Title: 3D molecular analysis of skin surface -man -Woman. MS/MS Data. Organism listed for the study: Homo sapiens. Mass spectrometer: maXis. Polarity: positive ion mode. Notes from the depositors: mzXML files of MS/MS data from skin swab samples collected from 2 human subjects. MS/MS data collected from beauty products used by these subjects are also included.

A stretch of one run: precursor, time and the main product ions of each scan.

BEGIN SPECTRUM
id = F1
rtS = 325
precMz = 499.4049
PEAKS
315.147  85.5, 317.897  74.5, 327.120  76.3, 356.923  83.6, 366.306  94.5, 397.135  100.0, 442.511  96.3, 475.266  72.7
479.261  98.1, 497.238  81.8
END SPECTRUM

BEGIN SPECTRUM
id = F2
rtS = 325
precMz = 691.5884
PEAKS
231.059  80.7, 267.157  78.9, 398.882  73.7, 438.213  75.5, 445.274  77.2, 487.307  73.7, 558.225  80.7, 564.944  73.7
644.874  73.7, 688.388  100.0
END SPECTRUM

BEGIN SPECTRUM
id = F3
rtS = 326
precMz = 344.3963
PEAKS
108.076  18.4, 142.121  20.7, 204.009  23.0, 225.218  23.0, 278.272  31.2, 291.001  19.9, 308.294  100.0, 309.293  42.2
326.310  32.4, 327.315  31.2
END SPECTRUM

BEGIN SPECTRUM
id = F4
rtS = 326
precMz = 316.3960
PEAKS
135.921  74.6, 145.083  61.2, 187.077  67.1, 208.116  100.0, 230.896  53.7, 269.269  68.6, 290.163  65.7, 314.208  50.7
314.275  47.8, 314.317  49.3
END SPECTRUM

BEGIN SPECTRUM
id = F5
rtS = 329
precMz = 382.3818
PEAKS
93.070  96.6, 99.045  74.6, 133.105  88.1, 137.055  86.4, 171.982  79.7, 262.259  96.6, 271.867  86.4, 360.268  84.7
367.243  78.0, 380.300  100.0
END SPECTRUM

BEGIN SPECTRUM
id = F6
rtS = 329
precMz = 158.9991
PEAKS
116.981  65.3, 141.969  100.0, 146.083  69.4
END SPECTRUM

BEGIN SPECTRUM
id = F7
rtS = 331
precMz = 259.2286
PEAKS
153.129  53.7, 168.994  88.9, 201.165  66.7, 213.135  100.0, 215.182  53.7, 215.760  53.7, 248.131  90.7, 257.167  61.1
257.211  96.3, 257.243  98.1
END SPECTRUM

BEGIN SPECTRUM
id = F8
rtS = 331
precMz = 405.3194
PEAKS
214.937  26.7, 298.289  27.4, 305.077  34.8, 337.103  100.0, 337.741  25.2, 338.093  30.4, 341.743  23.7, 357.088  27.4
360.344  34.8, 403.149  27.4
END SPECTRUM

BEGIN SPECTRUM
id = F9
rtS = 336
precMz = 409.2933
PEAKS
123.115  81.7, 136.925  98.0, 231.141  100.0, 243.145  98.0, 333.234  87.8, 344.293  83.7, 346.138  81.7, 377.147  79.6
388.174  100.0, 407.273  96.0
END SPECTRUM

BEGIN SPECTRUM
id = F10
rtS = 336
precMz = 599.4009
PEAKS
142.941  37.4, 169.083  42.3, 246.102  43.9, 307.270  38.2, 311.121  100.0, 325.294  44.7, 363.918  38.2, 395.254  39.8
417.664  37.4, 528.301  40.6
END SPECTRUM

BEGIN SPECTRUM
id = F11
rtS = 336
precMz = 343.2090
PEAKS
151.112  64.9, 154.959  96.5, 158.967  63.2, 161.134  82.5, 227.057  71.9, 297.067  63.2, 297.977  68.5, 300.172  100.0
303.040  73.7, 341.136  66.7
END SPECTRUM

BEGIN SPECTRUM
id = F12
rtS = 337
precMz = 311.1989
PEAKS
116.117  25.6, 142.938  100.0, 145.066  23.2, 156.974  28.1, 188.989  26.6, 282.744  32.5, 293.215  25.6, 295.235  23.7
305.268  26.1, 309.137  25.6
END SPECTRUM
